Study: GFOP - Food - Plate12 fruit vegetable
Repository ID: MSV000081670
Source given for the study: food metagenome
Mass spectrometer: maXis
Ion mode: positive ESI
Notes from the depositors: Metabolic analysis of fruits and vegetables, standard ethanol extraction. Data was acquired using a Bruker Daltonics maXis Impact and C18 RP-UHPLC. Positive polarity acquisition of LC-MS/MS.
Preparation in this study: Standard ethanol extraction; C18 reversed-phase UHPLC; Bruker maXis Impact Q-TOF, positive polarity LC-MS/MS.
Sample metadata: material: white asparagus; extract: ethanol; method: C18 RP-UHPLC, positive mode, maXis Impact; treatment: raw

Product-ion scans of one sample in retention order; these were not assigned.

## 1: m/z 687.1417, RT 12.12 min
x 687.1401 height 999; x 685.4415 height 286; x 617.5076 height 45; x 616.5045 height 93; x 615.4997 height 75; x 496.3380 height 25; x 438.7967 height 26; x 438.2834 height 31

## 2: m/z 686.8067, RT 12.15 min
x 686.8055 height 999; x 617.5088 height 64; x 616.5016 height 242; x 615.5003 height 340; x 467.3319 height 35; x 380.2450 height 35; x 90.9794 height 28

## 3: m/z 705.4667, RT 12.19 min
x 705.4702 height 999; x 703.5689 height 103; x 690.4580 height 142; x 690.1331 height 99; x 641.5131 height 160; x 551.3247 height 62

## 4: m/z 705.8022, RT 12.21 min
x 705.8035 height 999; x 703.5544 height 81; x 690.7980 height 65; x 690.4705 height 61; x 687.1508 height 59; x 641.5226 height 52; x 591.3800 height 45

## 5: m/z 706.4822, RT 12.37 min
x 706.4874 height 999; x 704.5518 height 57; x 703.5585 height 39

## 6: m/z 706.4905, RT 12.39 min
x 706.4904 height 999; x 704.5511 height 35; x 496.3442 height 49; x 449.3274 height 37; x 438.2934 height 48; x 380.2441 height 34; x 175.1374 height 34

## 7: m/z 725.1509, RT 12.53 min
x 725.1514 height 999; x 723.4976 height 225; x 722.4959 height 77; x 706.8179 height 68; x 706.4832 height 80; x 686.4474 height 76; x 685.4456 height 118; x 599.5010 height 69; x 597.4887 height 98; x 148.9983 height 224

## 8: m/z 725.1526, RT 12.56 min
x 725.1508 height 999; x 723.6010 height 75; x 723.4972 height 185; x 685.4412 height 189; x 599.5066 height 81; x 597.4884 height 174; x 575.5170 height 108; x 568.3748 height 71; x 417.2469 height 85; x 148.9983 height 377

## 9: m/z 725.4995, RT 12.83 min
x 725.4975 height 999; x 723.6050 height 76; x 723.4866 height 82; x 686.4522 height 54; x 685.4344 height 95; x 600.5054 height 61; x 597.4893 height 82; x 591.4965 height 98; x 576.5036 height 52; x 148.9986 height 279
